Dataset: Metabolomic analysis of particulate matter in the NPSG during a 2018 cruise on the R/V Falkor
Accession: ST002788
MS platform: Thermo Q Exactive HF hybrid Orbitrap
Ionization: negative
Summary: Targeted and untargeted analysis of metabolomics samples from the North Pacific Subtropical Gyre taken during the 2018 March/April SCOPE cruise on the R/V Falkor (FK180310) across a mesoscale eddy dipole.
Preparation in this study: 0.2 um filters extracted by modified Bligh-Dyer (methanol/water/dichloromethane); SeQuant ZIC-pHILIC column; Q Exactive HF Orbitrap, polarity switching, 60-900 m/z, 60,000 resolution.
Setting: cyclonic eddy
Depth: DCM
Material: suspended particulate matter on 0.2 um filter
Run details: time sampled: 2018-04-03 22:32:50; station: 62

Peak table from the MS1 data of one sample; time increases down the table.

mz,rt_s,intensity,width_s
164.046,860,8.6e4,10
131.035,861,4.5e5,7
130.040,861,4.5e5,7
163.062,861,4.1e5,6
150.066,861,3.2e5,8
149.046,861,2.2e5,42
227.313,861,1.9e5,13
202.073,861,1.5e5,7
198.078,861,1.4e5,8
110.043,861,9.1e4,7
217.897,861,8.9e4,6
100.003,861,7.6e4,7
95.979,861,1.5e5,49
96.976,862,1.5e5,28
60.974,862,1.2e5,9
243.124,862,1.1e5,36
231.087,862,1.1e5,16
187.097,862,1.1e5,12
133.013,862,7.3e4,7
161.046,864,1.3e5,12
143.070,865,1.3e5,19
78.918,866,2.6e5,38
150.030,866,1.2e5,7
108.019,867,3.2e5,11
205.072,867,2.6e5,91
138.066,867,2.1e5,11
320.828,867,1.8e5,21
97.040,867,1.6e5,14
175.024,867,9.5e4,6
60.869,868,4.5e5,7
97.065,868,1.1e5,25
456.782,868,7.2e4,7
196.885,869,1.9e5,27
318.827,869,1.4e5,17
317.828,870,1.7e5,17
148.961,870,1.2e5,16
189.040,871,1.2e5,7
333.156,871,1.0e5,9
348.870,873,6.4e5,6
249.977,873,5.7e5,92
255.233,873,4.1e5,70
135.970,873,2.4e5,49
339.905,873,2.0e5,21
105.959,873,1.8e5,40
232.874,873,1.5e5,22
96.008,873,1.3e5,6
149.994,873,1.1e5,21
105.045,874,4.7e5,7
82.029,874,4.5e5,8
273.135,874,1.1e5,14
134.035,875,5.9e5,5
118.040,875,5.1e5,9
122.035,875,4.2e5,7
162.067,875,2.5e5,7
147.067,875,2.5e5,19
160.051,875,2.1e5,17
119.024,875,2.0e5,9
144.056,875,1.9e5,32
161.046,875,1.7e5,8
61.009,875,1.6e5,50
198.078,875,1.6e5,6
164.046,875,1.6e5,22
146.035,875,1.5e5,32
133.040,875,1.5e5,28
134.071,875,1.1e5,5
140.046,875,1.0e5,6
159.067,876,3.7e5,9
129.055,876,2.5e5,22
143.070,876,1.4e5,11
240.871,876,1.2e5,7
100.039,876,1.0e5,8
121.051,876,4.9e5,34
61.027,876,2.2e5,14
191.056,876,1.6e5,30
61.009,876,1.5e5,50
60.974,877,1.4e5,34
129.091,877,1.1e5,10
191.019,878,1.3e5,20
314.829,878,1.2e5,17
114.935,879,2.5e5,7
103.003,880,1.1e5,7
165.019,881,9.6e4,8
60.870,882,4.9e5,8
93.008,883,1.5e5,8
219.087,883,1.4e5,24
202.073,883,1.3e5,15
216.089,883,1.3e5,7
84.008,883,1.2e5,20
146.071,883,1.2e5,7
89.013,883,1.1e5,6
198.078,883,9.8e4,7
80.011,883,9.2e4,8
171.138,884,1.0e5,19
213.149,884,9.5e4,24
99.925,884,8.6e4,14
213.073,884,8.5e4,9
135.055,884,8.3e4,4
92.959,884,7.8e4,7
171.067,885,3.3e5,18
90.009,885,1.8e5,8
187.097,885,8.5e4,12
61.027,886,2.4e5,16
114.935,886,2.2e5,7
184.062,886,8.0e4,14
61.002,887,6.0e5,7
89.023,887,1.4e5,109
256.877,887,1.0e5,28
96.056,887,8.1e4,4
231.087,887,7.6e4,6
252.915,888,1.6e5,14
203.093,888,1.5e5,50
116.927,889,3.5e5,51
196.885,890,1.0e5,6
245.103,890,8.4e4,12
114.935,891,2.5e5,59
277.130,891,2.2e5,63
61.009,891,1.7e5,24
278.872,891,9.6e4,8
158.934,891,7.7e4,14
65.013,892,4.8e5,4
80.916,892,3.5e5,22
65.997,892,2.5e5,17
60.960,892,1.6e5,9
96.976,892,1.1e5,10
113.034,892,9.7e4,10
97.065,892,9.6e4,10
61.027,893,2.6e5,14
101.023,893,1.5e5,39
296.869,893,1.2e5,6
61.017,894,4.1e5,22
85.028,894,1.7e5,40
289.130,894,1.2e5,49
273.135,894,1.1e5,8
97.040,895,1.7e5,23
90.009,895,1.5e5,10
60.957,897,2.0e5,8
194.905,897,1.4e5,31
95.979,898,1.5e5,82
60.869,899,6.0e5,7
146.071,899,1.6e5,15
133.040,899,1.4e5,10
146.035,899,1.1e5,21
103.039,899,8.4e4,9
245.103,900,7.5e4,7
147.029,901,1.8e5,55
61.011,901,1.5e5,10
128.034,901,1.0e5,14
61.011,902,1.4e5,5
164.046,903,1.6e5,20
96.008,903,9.0e4,6
103.002,903,8.6e4,31
296.870,903,8.2e4,7
215.074,903,7.7e4,7
243.124,904,8.7e4,15
61.002,905,4.1e5,4
227.317,905,1.7e5,53
176.932,905,2.3e5,141
108.056,906,1.4e5,10
96.976,907,9.0e4,7
111.019,909,1.9e5,29
60.974,909,1.4e5,14
92.024,910,6.6e5,5
134.035,910,6.4e5,5
131.035,910,5.9e5,4
118.040,910,5.9e5,4
122.035,910,5.8e5,4
163.062,910,4.9e5,5
157.051,910,4.8e5,8
159.067,910,4.5e5,5
123.055,910,4.5e5,9
171.067,910,4.4e5,4
124.051,910,4.3e5,7
130.040,910,4.3e5,5
65.997,910,4.2e5,9
133.051,910,4.2e5,16
66.009,910,4.2e5,6
110.035,910,4.0e5,4
107.024,910,3.9e5,9
150.066,910,3.8e5,12
121.040,910,3.8e5,5
186.078,910,3.6e5,7
108.019,910,3.4e5,8
137.035,910,3.1e5,3
147.067,910,3.0e5,15
177.077,910,2.9e5,8
144.056,910,2.7e5,9
97.040,910,2.3e5,10
198.078,910,2.3e5,10
173.082,910,2.1e5,3
160.051,910,2.1e5,4
114.019,910,2.1e5,5
150.030,910,2.0e5,11
99.019,910,1.9e5,4
135.055,910,1.9e5,5
216.089,910,1.7e5,14
191.056,910,1.6e5,10
202.073,910,1.5e5,6
100.039,910,1.3e5,19
96.056,910,1.2e5,17
336.859,910,8.0e4,7
129.091,911,1.1e5,29
63.999,912,1.1e5,9
88.987,914,1.0e5,14
61.004,915,1.7e5,9
61.017,917,4.8e5,6
84.008,917,1.1e5,9
146.035,917,1.1e5,9
158.934,917,8.4e4,8
60.967,918,6.2e5,10
238.879,918,2.0e5,76
138.030,918,1.4e5,13
289.129,918,1.3e5,21
65.013,919,4.7e5,6
116.024,919,1.5e5,9
149.008,919,7.6e4,13
60.869,920,4.6e5,27
61.017,921,3.9e5,8
65.013,924,6.1e5,8
135.055,924,1.4e5,12
149.046,924,1.3e5,15
60.979,924,1.1e5,12
156.942,925,1.0e5,10
172.062,926,1.4e5,11
84.008,926,1.2e5,13
216.089,926,1.1e5,8
149.994,926,9.4e4,28
138.937,927,9.0e4,8
110.043,927,8.5e4,11
60.973,928,1.6e5,11
103.039,928,7.4e4,7
348.870,929,1.4e5,45
210.908,930,1.4e5,62
134.981,931,9.4e4,8
242.904,931,8.3e4,20
227.317,932,1.8e5,20
89.013,932,1.2e5,9
61.023,933,1.4e5,7
128.034,933,1.3e5,19
80.011,933,1.1e5,10
61.008,934,1.9e5,59
93.008,935,2.2e5,16
164.046,935,1.4e5,13
166.061,935,1.3e5,12
108.056,935,1.2e5,18
116.024,935,1.0e5,6
171.067,936,4.0e5,16
273.135,936,1.1e5,25
237.124,937,7.7e4,7
148.051,940,6.8e5,11
65.013,940,6.0e5,5
163.062,940,5.6e5,11
81.045,940,5.3e5,6
122.035,940,5.1e5,10
134.035,940,4.8e5,10
82.040,940,4.2e5,7
95.024,940,3.4e5,6
108.019,940,3.3e5,5
198.078,940,2.1e5,20
111.019,940,1.8e5,20
152.046,940,1.8e5,7
96.911,940,1.7e5,17
203.093,940,1.6e5,15
191.056,940,1.4e5,13
82.029,940,6.1e5,5
124.051,940,3.1e5,7
60.974,940,1.7e5,45
149.046,940,1.6e5,9
96.008,940,1.3e5,21
140.046,940,1.2e5,11
85.028,941,1.2e5,16
231.088,941,9.4e4,20
60.869,942,4.7e5,5
91.021,942,2.0e5,23
84.008,942,1.5e5,20
200.094,942,1.1e5,16
158.934,942,1.1e5,17
119.061,942,8.3e4,11
156.942,943,1.1e5,14
61.115,944,6.8e5,15
60.967,944,6.5e5,7
61.017,944,3.5e5,17
157.015,944,1.1e5,10
103.002,944,8.8e4,8
60.978,945,1.4e5,20
121.040,946,2.9e5,9
135.055,946,1.6e5,21
166.054,947,1.3e5,67
60.974,948,1.2e5,26
242.904,948,1.2e5,16
99.925,949,1.6e5,38
171.138,949,9.8e4,7
209.009,950,3.5e5,15
60.979,950,1.6e5,14
155.070,950,7.4e4,9
131.035,951,6.7e5,6
118.040,951,6.3e5,20
120.056,951,6.1e5,22
123.055,951,3.8e5,33
95.024,951,3.6e5,4
146.071,951,2.2e5,56
202.073,951,2.1e5,6
89.013,951,1.8e5,10
80.011,951,1.4e5,18
191.057,951,1.3e5,7
219.087,951,1.0e5,8
61.023,952,1.2e5,12
194.905,953,3.5e5,28
117.928,953,1.4e5,34
138.937,953,7.3e4,7
165.019,954,2.1e5,17
157.015,954,1.2e5,6
96.976,954,8.5e4,7
227.313,955,1.8e5,52
63.999,955,1.2e5,8
114.935,956,2.5e5,19
213.149,957,8.9e4,12
152.046,958,1.6e5,23
140.046,958,1.4e5,14
125.899,958,1.2e5,19
127.050,958,7.6e4,18
61.008,959,1.5e5,39
346.873,959,1.1e5,16
157.051,960,6.0e5,12
175.062,960,5.1e5,8
186.078,960,4.7e5,4
90.009,960,4.5e5,8
147.067,960,4.0e5,13
146.035,960,3.3e5,9
173.045,960,3.2e5,29
177.077,960,3.2e5,12
137.035,960,2.9e5,10
116.024,960,2.8e5,12
172.062,960,2.7e5,9
190.073,960,2.6e5,9
133.040,960,2.4e5,8
135.055,960,2.1e5,9
123.019,960,1.7e5,16
249.970,960,1.7e5,55
94.029,960,1.6e5,10
193.073,960,1.5e5,11
156.056,960,1.1e5,6
225.089,960,9.6e4,9
213.089,961,8.8e4,8
134.981,963,8.3e4,14
130.040,964,6.4e5,9
118.040,964,6.3e5,9
66.009,964,5.8e5,6
123.055,964,4.3e5,14
65.997,964,4.2e5,31
98.024,964,3.4e5,13
110.035,964,3.3e5,13
95.024,964,3.2e5,14
189.078,964,3.2e5,14
93.008,964,2.6e5,5
187.062,964,2.6e5,8
69.008,964,2.3e5,18
160.051,964,2.2e5,5
60.967,964,1.8e5,7
67.029,964,1.8e5,9
108.038,964,1.1e5,9
172.976,964,9.9e4,11
68.013,965,6.7e5,6
82.029,965,6.0e5,12
124.051,965,3.3e5,11
61.010,965,1.5e5,41
110.024,965,9.4e4,6
143.070,966,1.3e5,82
84.008,966,1.2e5,13
96.976,966,8.3e4,8
199.170,967,1.8e5,59
113.034,967,1.3e5,23
199.062,967,7.2e4,11
61.017,968,4.0e5,5
61.002,969,4.2e5,8
114.935,969,2.2e5,4
157.015,969,1.3e5,28
289.130,970,1.2e5,57
134.894,971,1.8e5,31
171.067,973,6.3e5,7
159.067,973,5.7e5,9
60.869,973,5.5e5,17
150.066,973,5.4e5,8
175.062,973,5.3e5,4
107.024,973,5.0e5,7
133.051,973,4.9e5,23
162.066,973,4.1e5,5
66.009,973,3.8e5,16
121.040,973,3.7e5,7
149.046,973,3.3e5,7
108.019,973,3.2e5,9
202.073,973,3.0e5,8
119.024,973,2.9e5,10
173.082,973,2.6e5,8
144.056,973,2.5e5,20
216.089,973,2.5e5,7
161.046,973,2.4e5,6
198.078,973,2.2e5,18
61.009,973,2.0e5,19
201.077,973,2.0e5,14
120.019,973,2.0e5,19
